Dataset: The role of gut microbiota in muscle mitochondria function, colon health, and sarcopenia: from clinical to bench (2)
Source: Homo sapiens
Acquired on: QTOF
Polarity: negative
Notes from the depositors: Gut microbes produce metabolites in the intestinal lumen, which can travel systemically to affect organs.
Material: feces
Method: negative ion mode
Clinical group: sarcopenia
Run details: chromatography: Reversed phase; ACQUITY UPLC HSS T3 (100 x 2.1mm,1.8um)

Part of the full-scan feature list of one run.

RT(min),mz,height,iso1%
4.37,210.113,1.1e3,-
4.37,303.135,6.7e2,-
4.37,467.123,6.2e2,-
4.37,594.258,5.1e2,-
4.37,437.123,3.4e2,-
4.37,241.107,3.2e2,-
4.38,157.087,1.4e3,-
4.38,649.285,1.1e3,39
4.38,335.160,9.2e2,-
4.38,259.145,6.6e2,-
4.38,85.030,5.0e2,-
4.38,168.887,3.4e2,-
4.39,329.160,3.6e2,-
4.40,231.052,1.4e3,-
4.40,331.082,1.1e3,-
4.40,255.124,4.9e2,-
4.40,445.191,3.5e2,-
4.41,439.831,1.4e3,-
4.41,441.828,1.2e3,-
4.41,345.154,8.5e2,-
4.41,406.207,6.1e2,-
4.41,232.984,5.7e2,-
4.41,443.824,5.3e2,-
4.41,466.291,4.3e2,-
4.41,59.015,4.1e2,-
4.41,385.220,3.5e2,-
4.41,209.080,9.9e2,-
4.41,347.938,9.1e2,-
4.41,273.170,7.5e2,-
4.41,313.958,6.7e2,-
4.41,227.129,4.8e2,-
4.41,288.039,3.4e2,-
4.41,499.175,3.0e2,-
4.42,311.962,1.1e3,-
4.42,349.936,1.0e3,-
4.42,271.097,5.5e2,-
4.42,315.087,4.2e2,-
4.42,169.086,3.6e2,-
4.42,370.004,3.1e2,-
4.43,267.030,8.9e2,-
4.43,317.102,5.9e2,-
4.43,173.082,5.0e2,-
4.43,455.142,3.3e2,-
4.44,136.077,9.6e2,-
4.44,429.156,3.9e2,-
4.44,351.084,3.4e2,-
4.44,352.194,3.3e2,-
4.45,241.123,1.6e3,-
4.45,373.153,1.4e3,-
4.45,414.187,1.1e3,34
4.45,453.144,9.7e2,-
4.45,359.076,6.2e2,-
4.45,400.171,5.1e2,-
4.45,389.163,3.7e2,-
4.45,365.080,3.6e2,-
4.45,401.176,3.5e2,-
4.45,141.017,3.3e2,-
4.46,392.098,1.3e3,-
4.46,259.118,1.1e3,-
4.46,387.167,8.7e2,-
4.46,257.166,5.9e2,-
4.46,427.069,5.3e2,-
4.46,279.124,4.5e2,-
4.46,401.125,4.4e2,-
4.46,275.176,3.5e2,-
4.46,417.204,2.9e2,-
4.46,367.211,1.6e3,34
4.46,430.207,1.2e3,-
4.46,239.129,8.0e2,-
4.46,403.189,6.5e2,-
4.46,373.186,6.5e2,-
4.46,366.156,4.6e2,-
4.46,383.205,4.1e2,-
4.46,371.116,3.6e2,-
4.46,301.164,2.9e2,-
4.47,472.986,9.6e2,-
4.47,322.130,6.5e2,-
4.47,224.011,4.4e2,-
4.47,213.132,3.9e2,-
4.47,465.180,3.7e2,-
4.48,351.191,1.3e3,-
4.48,379.186,9.1e2,-
4.48,220.115,6.8e2,-
4.48,381.192,5.0e2,-
4.48,357.138,4.9e2,-
4.49,194.928,7.4e2,-
4.49,353.169,5.7e2,-
4.49,329.019,4.6e2,-
4.49,195.933,3.3e2,-
4.49,347.242,3.2e2,-
4.50,842.406,5.1e2,-
4.50,476.982,4.4e2,-
4.50,231.123,3.6e2,-
4.51,121.029,1.3e3,-
4.51,609.327,1.1e3,35
4.51,269.139,6.3e2,-
4.51,145.051,4.2e2,-
4.51,287.150,3.1e2,-
4.51,144.045,1.0e3,-
4.51,361.184,4.5e2,-
4.51,397.124,4.1e2,-
4.51,168.887,3.8e2,-
4.52,184.098,1.3e3,-
4.52,375.143,9.7e2,-
4.52,474.983,9.4e2,-
4.52,87.046,6.7e2,-
4.52,379.139,6.4e2,-
4.52,498.018,2.9e2,-
4.53,467.123,1.4e3,20
4.53,285.134,5.6e2,-
4.53,229.144,4.6e2,-
4.54,192.958,4.6e2,-
4.54,158.847,3.8e2,-
4.54,413.165,3.4e2,-
4.54,285.041,3.0e2,-
4.54,127.871,2.9e2,-
4.54,1036.991,2.8e2,-
4.55,371.170,4.6e2,-
4.55,511.173,4.5e2,-
4.55,222.830,3.6e2,-
4.55,283.024,3.4e2,-
4.55,983.991,2.7e2,-
4.56,176.837,6.8e2,-
4.56,146.966,6.6e2,-
4.56,283.967,3.5e2,-
4.56,199.098,3.3e2,-
4.56,381.193,3.1e2,-
4.56,321.109,6.3e2,-
4.56,401.216,6.0e2,-
4.56,225.927,5.8e2,-
4.56,235.064,5.4e2,-
4.56,201.834,4.7e2,-
4.57,345.134,7.7e2,-
4.57,303.172,3.6e2,-
4.58,203.832,3.9e2,-
4.58,99.926,3.7e2,-
4.59,289.110,5.9e2,-
4.59,255.114,5.8e2,-
4.59,259.153,5.0e2,-
4.59,360.159,4.0e2,-
4.59,224.826,3.0e2,-
4.60,113.097,5.2e2,-
4.60,484.021,4.4e2,-
4.60,213.113,3.5e2,-
4.60,343.085,3.3e2,-
4.61,516.139,1.5e3,28
4.61,259.181,1.4e3,-
4.61,372.039,1.1e3,-
4.61,296.008,1.0e3,-
4.61,193.004,7.1e2,-
4.61,445.190,6.7e2,-
4.61,166.087,5.7e2,-
4.61,299.881,5.6e2,-
4.61,482.023,4.9e2,-
4.61,551.111,4.5e2,-
4.61,429.117,4.3e2,-
4.61,347.242,4.3e2,-
4.61,279.917,3.9e2,-
4.61,353.088,3.8e2,-
4.61,395.962,3.6e2,-
4.61,289.164,3.1e2,-
4.61,369.065,1.3e3,-
4.61,445.095,1.1e3,28
4.61,380.146,8.4e2,-
4.61,277.920,5.3e2,-
4.61,419.148,4.9e2,-
4.61,285.113,3.8e2,-
4.61,257.139,3.6e2,-
4.61,355.896,3.1e2,-
4.62,259.816,9.3e2,-
4.62,345.227,9.1e2,-
4.62,217.048,9.1e2,-
4.62,298.983,4.4e2,-
4.62,429.161,3.1e2,-
4.63,293.035,8.1e2,-
4.63,361.222,6.3e2,-
4.63,254.994,5.9e2,-
4.63,335.160,5.7e2,-
4.63,428.190,4.2e2,-
4.63,327.144,4.2e2,-
4.63,365.196,4.1e2,-
4.63,429.196,3.9e2,-
4.63,201.113,3.7e2,-
4.64,412.171,5.3e2,-
4.64,383.205,3.3e2,-
4.64,401.173,3.0e2,-
4.64,408.222,3.0e2,-
4.66,201.802,5.3e2,-
4.66,360.173,5.2e2,-
4.66,955.967,3.9e2,-
4.66,241.107,3.8e2,-
4.66,125.874,3.0e2,-
4.67,386.161,1.2e3,-
4.67,132.046,8.0e2,-
4.67,329.159,6.1e2,-
4.67,146.061,5.8e2,-
4.67,334.897,4.9e2,-
4.67,115.077,3.2e2,-
4.67,313.165,3.1e2,-
4.67,331.130,3.0e2,-
